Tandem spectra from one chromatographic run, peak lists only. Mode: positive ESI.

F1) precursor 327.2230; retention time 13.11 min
98.9611 | 105
115.9633 | 101
202.8595 | 91
203.8793 | 153
206.8618 | 82
215.8843 | 245
216.8859 | 85
217.8764 | 179
220.8672 | 82
228.8853 | 115
228.9162 | 79
233.8930 | 187
235.8901 | 107
243.8745 | 80
261.8876 | 123
262.8912 | 77
325.3634 | 77
327.2225 | 999

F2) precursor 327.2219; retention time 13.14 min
202.8636 | 175
203.8730 | 136
204.8622 | 167
210.8806 | 173
215.8833 | 221
217.8806 | 194
220.8649 | 219
228.8954 | 151
230.8615 | 141
233.9005 | 221
235.8913 | 151
238.8703 | 205
240.8764 | 119
261.8907 | 194
283.6864 | 116
284.2833 | 145
325.2035 | 237
327.2204 | 999

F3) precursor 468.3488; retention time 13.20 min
127.9762 | 85
160.9893 | 176
167.0333 | 86
176.9764 | 96
177.0105 | 91
185.0032 | 134
186.0618 | 238
187.0684 | 85
205.0259 | 116
269.1114 | 159
287.1627 | 85
300.2223 | 91
305.2716 | 110
342.0510 | 89
343.1930 | 169
361.2021 | 94
391.3369 | 88
468.3466 | 999

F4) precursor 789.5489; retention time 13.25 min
149.9952 | 20
175.1333 | 21
184.0680 | 49
334.1530 | 20
335.8338 | 20
357.2609 | 27
379.0736 | 21
397.2623 | 48
415.2665 | 69
416.2831 | 39
476.9245 | 20
502.2579 | 25
508.3149 | 21
556.3802 | 22
605.5302 | 20
645.3334 | 22
787.5308 | 33
789.5490 | 999

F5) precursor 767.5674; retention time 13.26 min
135.1142 | 43
161.1291 | 50
195.1337 | 49
201.1605 | 49
243.2056 | 52
275.1899 | 44
339.2620 | 116
357.2726 | 999
358.2758 | 310

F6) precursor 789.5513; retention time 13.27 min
153.0939 | 36
184.0697 | 79
185.0718 | 30
316.1830 | 33
355.0731 | 30
397.2677 | 59
398.2712 | 48
415.2722 | 44
432.8018 | 30
476.0050 | 35
487.2464 | 38
504.2541 | 53
510.2665 | 32
573.0117 | 31
715.5473 | 37
774.8880 | 30
787.5306 | 67
789.5491 | 999

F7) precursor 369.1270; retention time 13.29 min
48.0680 | 148
117.0333 | 432
136.0547 | 284
145.0261 | 999
146.0295 | 158
149.0602 | 299
161.0564 | 169
177.0511 | 813
178.0542 | 258
183.1835 | 183
193.0605 | 130
225.0898 | 157
226.0924 | 129
253.0772 | 186
254.0844 | 129
285.1056 | 153
327.2203 | 359
349.3172 | 145

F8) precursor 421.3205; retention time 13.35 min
110.9745 | 294
141.0193 | 416
158.9901 | 733
160.9716 | 271
167.0082 | 653
167.0350 | 325
169.0521 | 341
170.9903 | 506
173.0081 | 356
174.9881 | 999
185.0093 | 563
187.0205 | 470
188.9994 | 418
195.0596 | 305
203.0193 | 330
245.0589 | 343
341.1941 | 413
421.3237 | 266

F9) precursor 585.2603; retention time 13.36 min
159.1128 | 43
169.0967 | 40
253.1148 | 44
271.1011 | 50
286.1259 | 179
287.1297 | 61
288.1403 | 93
297.1157 | 46
299.1335 | 999
300.1349 | 150
301.1497 | 337
302.1523 | 75
513.2390 | 46
582.5704 | 40

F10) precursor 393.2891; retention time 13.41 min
130.9980 | 234
149.0221 | 999
150.0220 | 165
153.0272 | 104
158.9579 | 103
167.0351 | 139
167.9893 | 112
186.0146 | 118
186.9937 | 116
199.0063 | 112
216.1114 | 109
281.1735 | 156
301.0080 | 110
313.1721 | 106
339.1821 | 98
349.2343 | 176
381.8489 | 106
393.2886 | 394

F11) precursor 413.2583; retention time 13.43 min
54.9764 | 97
112.9986 | 99
115.0489 | 105
119.0833 | 164
128.1584 | 106
147.1178 | 201
171.0000 | 175
171.0484 | 105
189.0155 | 298
190.0176 | 96
209.0576 | 105
257.1371 | 93
284.2095 | 116
301.1347 | 783
302.1355 | 216
330.7821 | 96
411.3356 | 146
413.2587 | 999

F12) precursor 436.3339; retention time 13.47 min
105.0876 | 61
113.0007 | 71
118.8622 | 59
121.0239 | 59
143.1357 | 67
149.0206 | 999
150.0205 | 200
151.0285 | 65
154.1112 | 65
157.1015 | 58
167.0297 | 132
169.0248 | 103
199.0102 | 57
199.9844 | 69
221.0775 | 56
311.1485 | 57
409.1492 | 57
419.3687 | 64

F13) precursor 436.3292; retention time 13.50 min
99.0695 | 66
105.0040 | 53
109.1006 | 84
143.0501 | 50
149.0208 | 999
150.0245 | 107
156.0344 | 50
167.0296 | 85
177.0216 | 48
184.9823 | 54
195.0692 | 73
199.8017 | 53
210.9941 | 57
215.0083 | 53
241.0451 | 51
283.7406 | 57
289.1163 | 84
331.2026 | 54

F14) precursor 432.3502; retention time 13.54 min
95.0863 | 98
136.0858 | 120
141.0201 | 95
149.0173 | 254
151.0701 | 234
162.0961 | 95
163.0766 | 97
163.1117 | 123
164.0824 | 146
165.0552 | 118
165.0804 | 92
171.1162 | 94
189.0901 | 150
191.1033 | 999
192.1074 | 124
295.3018 | 234
415.1367 | 149
418.1566 | 99

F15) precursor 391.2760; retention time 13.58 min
94.0311 | 82
149.0206 | 999
150.0284 | 86
151.0057 | 73
151.1076 | 78
156.9772 | 112
158.9633 | 77
167.1100 | 79
185.1233 | 144
188.9973 | 94
203.0208 | 86
212.0230 | 89
275.1848 | 89
303.2234 | 78
335.1461 | 74
389.2432 | 114
389.3264 | 125
391.2703 | 87

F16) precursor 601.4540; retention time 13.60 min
123.0750 | 65
173.1320 | 63
177.1039 | 66
184.8934 | 64
297.8956 | 63
327.2204 | 65
334.2404 | 77
349.2577 | 67
363.1452 | 68
364.1421 | 62
415.2352 | 66
502.6708 | 85
508.6155 | 70
559.5123 | 70
597.1127 | 63
599.3812 | 64
599.4169 | 132
601.4539 | 999

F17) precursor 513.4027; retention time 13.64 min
107.0836 | 31
110.1013 | 29
155.0106 | 37
188.1098 | 34
200.8651 | 31
229.2291 | 31
255.9271 | 30
262.8612 | 30
285.8101 | 32
308.7790 | 30
318.7962 | 28
403.4474 | 33
421.9487 | 32
426.7970 | 29
471.7938 | 33
475.2672 | 29
482.5184 | 29
513.4009 | 999

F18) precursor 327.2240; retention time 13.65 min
115.9604 | 77
124.0853 | 65
152.0799 | 82
194.8959 | 71
210.8740 | 114
215.8832 | 81
220.8627 | 127
222.8607 | 110
233.8973 | 78
243.8798 | 72
243.9338 | 71
245.8822 | 66
256.2569 | 66
263.8811 | 68
284.2923 | 101
301.1879 | 66
325.2105 | 177
327.2228 | 999

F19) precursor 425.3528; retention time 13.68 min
139.9976 | 50
148.9803 | 43
170.9898 | 102
174.9826 | 48
176.9787 | 66
181.0499 | 60
187.0256 | 60
189.0013 | 88
191.0018 | 50
197.0636 | 50
238.1169 | 43
289.1743 | 53
293.2039 | 47
299.1493 | 45
327.2314 | 53
341.1898 | 44
342.1966 | 44
425.3544 | 999

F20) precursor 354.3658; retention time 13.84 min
67.9792 | 76
102.0875 | 69
116.1066 | 118
130.1259 | 75
139.1074 | 77
145.0972 | 71
159.1134 | 191
172.1640 | 71
186.1819 | 71
189.1363 | 89
205.0790 | 82
228.2252 | 81
282.2726 | 71
284.2892 | 609
284.3503 | 118
285.2903 | 70
336.2600 | 74
354.3649 | 999

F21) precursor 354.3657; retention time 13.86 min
101.0897 | 47
102.0895 | 83
120.9407 | 56
121.1003 | 51
143.0809 | 54
158.1470 | 45
190.8991 | 78
191.1811 | 50
197.0883 | 57
204.8825 | 48
205.1529 | 55
240.2283 | 51
259.1938 | 50
284.2893 | 385
285.2916 | 204
286.2875 | 59
309.2053 | 58
354.3656 | 999

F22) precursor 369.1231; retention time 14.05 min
112.0853 | 195
135.0393 | 175
136.0501 | 173
143.1401 | 173
145.0259 | 999
150.9099 | 160
151.0678 | 266
161.0546 | 184
176.0494 | 158
177.0516 | 874
178.0530 | 192
184.1745 | 257
184.8895 | 160
219.0552 | 175
253.0812 | 279
285.1077 | 422
327.2214 | 283
328.2174 | 469

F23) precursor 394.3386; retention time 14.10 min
134.0939 | 127
135.0982 | 15
135.1179 | 10
158.9627 | 18
195.0646 | 9
219.8617 | 10
229.1235 | 9
251.1669 | 11
301.2127 | 11
322.2480 | 78
322.2908 | 9
323.2534 | 55
323.3298 | 12
324.2563 | 18
349.2353 | 13
381.1654 | 11
387.9909 | 9
394.3383 | 999

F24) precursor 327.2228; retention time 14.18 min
148.1125 | 111
157.9944 | 109
206.8845 | 107
210.8773 | 167
215.7461 | 114
215.8835 | 233
219.8765 | 106
220.8644 | 340
233.8962 | 147
234.8980 | 121
236.8948 | 111
243.8815 | 221
245.8763 | 135
251.9034 | 127
261.8890 | 218
281.8950 | 200
325.2015 | 150
327.2228 | 999

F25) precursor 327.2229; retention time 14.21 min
55.0367 | 92
117.9579 | 107
131.0478 | 93
133.9766 | 92
158.9627 | 93
192.8704 | 189
210.8852 | 122
215.8854 | 220
220.8597 | 189
228.8916 | 110
230.8709 | 113
231.1106 | 93
233.8953 | 129
259.8883 | 93
261.8939 | 159
285.2320 | 88
325.2022 | 134
327.2241 | 999

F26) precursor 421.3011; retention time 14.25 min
141.0526 | 103
146.9858 | 108
153.0503 | 999
154.0523 | 227
156.1286 | 98
181.0507 | 92
189.0349 | 89
205.0132 | 114
221.0659 | 106
236.2274 | 93
269.0817 | 98
284.8093 | 108
309.1858 | 100
310.1770 | 95
329.0883 | 105
345.1899 | 106
365.2415 | 166
421.3027 | 635

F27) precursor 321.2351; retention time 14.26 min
110.0637 | 96
111.0732 | 91
122.0736 | 203
124.0799 | 126
136.0877 | 88
137.0563 | 98
142.0791 | 87
145.1064 | 113
149.0274 | 96
151.1083 | 999
152.1104 | 111
163.1119 | 97
165.1225 | 93
178.1019 | 94
260.0003 | 90
262.0299 | 96
303.2263 | 125
321.2350 | 427

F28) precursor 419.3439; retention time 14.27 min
98.0707 | 98
101.0695 | 94
116.9948 | 97
125.0583 | 119
153.0525 | 999
153.9825 | 123
158.9651 | 132
163.1069 | 100
177.1297 | 98
181.0827 | 97
203.0199 | 123
209.7909 | 95
210.0844 | 97
221.0480 | 105
303.1183 | 102
309.1733 | 134
321.1412 | 116
401.1901 | 103

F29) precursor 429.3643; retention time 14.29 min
137.0894 | 133
139.0749 | 123
146.1019 | 129
151.0698 | 121
165.0883 | 999
166.0944 | 267
173.1330 | 166
175.1119 | 121
177.0840 | 181
177.1211 | 217
191.1020 | 166
202.1233 | 121
205.1218 | 161
219.1259 | 263
231.1349 | 192
232.1393 | 142
396.3202 | 179
427.3030 | 133

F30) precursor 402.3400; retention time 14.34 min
124.0509 | 106
127.9781 | 135
136.0508 | 238
137.0577 | 999
138.0624 | 250
139.0602 | 106
149.0922 | 206
163.0726 | 191
172.1315 | 113
177.0866 | 473
191.1013 | 109
193.1204 | 109
198.0686 | 125
276.2167 | 114
309.1837 | 113
355.1889 | 108
373.1283 | 123
402.3374 | 381

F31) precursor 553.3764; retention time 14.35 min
160.0974 | 97
189.7898 | 112
211.1084 | 78
277.9306 | 98
282.8132 | 82
285.0237 | 80
289.0075 | 78
312.1657 | 129
313.1729 | 999
314.1748 | 311
315.1712 | 104
316.6803 | 78
339.9470 | 89
384.0579 | 106
550.6034 | 86
551.3502 | 108
551.6152 | 116
553.3798 | 716

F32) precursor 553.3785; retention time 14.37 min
145.8231 | 71
151.1496 | 59
190.8922 | 52
232.8573 | 58
254.2187 | 57
263.1904 | 212
264.1965 | 53
266.2845 | 52
273.0761 | 57
312.1638 | 137
313.1739 | 999
314.1781 | 204
315.1755 | 62
345.1304 | 62
386.2502 | 73
413.1866 | 53
504.4039 | 53
553.3792 | 531

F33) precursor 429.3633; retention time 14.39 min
119.0871 | 97
121.0998 | 82
135.0763 | 112
149.0906 | 240
151.0712 | 162
163.1089 | 229
165.0869 | 999
166.0912 | 194
167.0681 | 178
175.1078 | 192
177.0864 | 251
178.0931 | 121
191.1026 | 199
205.1194 | 100
207.0935 | 104
219.1311 | 151
289.2105 | 84
429.3593 | 198

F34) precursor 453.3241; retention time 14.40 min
63.9802 | 70
154.0882 | 66
173.1545 | 71
182.1511 | 72
182.9917 | 74
186.9168 | 90
187.0317 | 999
188.0315 | 226
227.0096 | 66
230.2767 | 91
254.0977 | 63
255.0936 | 70
260.8819 | 66
261.1035 | 79
265.2471 | 69
286.2157 | 65
369.1564 | 66
453.3188 | 199

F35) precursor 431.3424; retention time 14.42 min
135.0748 | 161
137.0946 | 123
149.0948 | 144
151.0705 | 234
163.1078 | 157
165.0525 | 155
165.0876 | 999
166.0887 | 113
167.0666 | 425
177.0877 | 170
177.1208 | 123
179.0673 | 131
191.1042 | 335
203.1373 | 139
205.1194 | 160
207.0967 | 168
233.1497 | 186
429.3683 | 174

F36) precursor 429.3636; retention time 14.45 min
135.0792 | 77
135.1106 | 62
149.0941 | 77
163.1088 | 168
164.1101 | 70
165.0876 | 999
166.0929 | 119
167.0676 | 103
173.1272 | 105
175.1064 | 97
177.0852 | 248
177.1302 | 73
191.1026 | 210
201.1200 | 117
205.1164 | 185
206.1286 | 63
215.1369 | 82
219.1353 | 104

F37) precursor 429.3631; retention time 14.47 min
111.0814 | 173
135.0770 | 174
137.0927 | 154
149.0914 | 306
151.0716 | 165
163.1074 | 303
165.0886 | 999
166.0926 | 185
175.1072 | 160
177.0869 | 356
191.1019 | 426
201.1236 | 147
203.1018 | 204
205.1168 | 185
206.1270 | 158
219.1320 | 249
233.1473 | 146
429.3647 | 185

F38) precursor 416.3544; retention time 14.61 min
107.0468 | 41
122.0674 | 75
137.0558 | 47
150.0650 | 222
151.0720 | 999
152.0763 | 103
164.0778 | 97
177.0854 | 87
191.1014 | 235
416.3568 | 140

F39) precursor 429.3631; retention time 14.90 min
135.0778 | 47
136.0841 | 54
139.0698 | 47
149.0932 | 85
163.1076 | 105
164.0805 | 106
165.0871 | 999
166.0914 | 100
173.1302 | 42
175.1086 | 51
177.0878 | 169
191.1035 | 112
204.1057 | 42
205.1158 | 139
215.1375 | 43
219.1325 | 81

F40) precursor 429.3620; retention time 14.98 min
137.0925 | 87
149.0905 | 198
163.1095 | 104
164.0813 | 136
165.0867 | 999
166.0901 | 87
175.1071 | 80
177.0878 | 146
179.1019 | 66
187.1100 | 67
189.1217 | 110
191.1021 | 102
205.1170 | 188
206.1221 | 65
219.1333 | 132
233.1458 | 84
261.1755 | 62
429.3601 | 209

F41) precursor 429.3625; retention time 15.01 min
134.1096 | 116
149.0909 | 147
149.1261 | 121
163.1059 | 220
164.0783 | 280
165.0871 | 999
166.0939 | 137
173.0901 | 142
177.0863 | 163
177.1176 | 177
178.0914 | 110
191.1001 | 112
205.1177 | 204
219.1349 | 236
261.1759 | 183
275.2082 | 121
427.2915 | 121
429.3567 | 120

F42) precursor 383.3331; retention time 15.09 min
123.0785 | 60
124.9978 | 49
135.0273 | 63
146.0917 | 54
174.1392 | 49
186.1145 | 82
187.1190 | 868
188.1228 | 133
192.9900 | 48
199.1238 | 73
201.9981 | 57
212.2233 | 54
213.1341 | 155
215.1471 | 55
329.7652 | 59
337.7432 | 79
368.3065 | 123
383.3320 | 999

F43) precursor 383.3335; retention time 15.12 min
131.0703 | 31
137.1235 | 29
143.0304 | 40
174.1133 | 56
174.1349 | 29
186.1102 | 87
186.8788 | 31
187.1181 | 594
188.1233 | 78
198.8411 | 38
199.1207 | 44
213.1308 | 45
215.1444 | 31
256.1170 | 34
316.1847 | 40
329.2136 | 29
368.3136 | 120
383.3322 | 999

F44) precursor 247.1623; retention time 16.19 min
107.0595 | 121
124.0856 | 999
125.0874 | 97
148.0846 | 359
149.0884 | 88
165.1111 | 132
189.1103 | 70

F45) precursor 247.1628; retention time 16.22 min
107.0593 | 94
124.0852 | 999
125.0879 | 83
148.0848 | 380
149.0870 | 49
165.1101 | 195

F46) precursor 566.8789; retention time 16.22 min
90.9781 | 44
108.1416 | 41
145.8790 | 46
158.9619 | 689
158.9901 | 101
188.1008 | 42
210.1055 | 54
226.9482 | 999
227.9500 | 59
228.9585 | 46
362.9151 | 51

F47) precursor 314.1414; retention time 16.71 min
114.9807 | 150
116.9723 | 130
128.8934 | 138
156.8896 | 253
174.8992 | 999
186.8964 | 193
190.8719 | 218
192.9103 | 294
200.8679 | 146
202.8979 | 121
208.8841 | 140
218.8659 | 244
228.8647 | 137
236.8786 | 198
238.9160 | 160
248.8998 | 383
266.9122 | 118
295.1983 | 122

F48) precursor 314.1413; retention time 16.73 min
156.8899 | 761
157.8918 | 180
174.8997 | 999
178.8998 | 141
186.8965 | 337
188.9895 | 123
190.8707 | 329
192.9120 | 249
200.8617 | 145
208.8837 | 197
210.9168 | 206
218.8703 | 317
220.9059 | 160
228.8622 | 155
230.8899 | 260
244.8609 | 135
248.9029 | 395
267.9022 | 126

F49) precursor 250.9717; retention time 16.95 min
113.9645 | 188
115.9599 | 999
116.9576 | 151
117.9968 | 106
132.1014 | 100
132.9779 | 106
133.0673 | 111
133.9691 | 585
138.9645 | 118
152.9414 | 111
159.9267 | 106
165.8581 | 106
167.9185 | 254
185.9306 | 113
188.9018 | 105
188.9520 | 133
191.8914 | 110
240.0723 | 103

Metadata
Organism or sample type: Homo sapiens
Instrument: maXis
Study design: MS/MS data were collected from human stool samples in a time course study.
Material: stool
Method: maXis instrument, MS/MS
Data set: Human Stool Study from Human Stool
Keywords: Human, Time Course, Stool
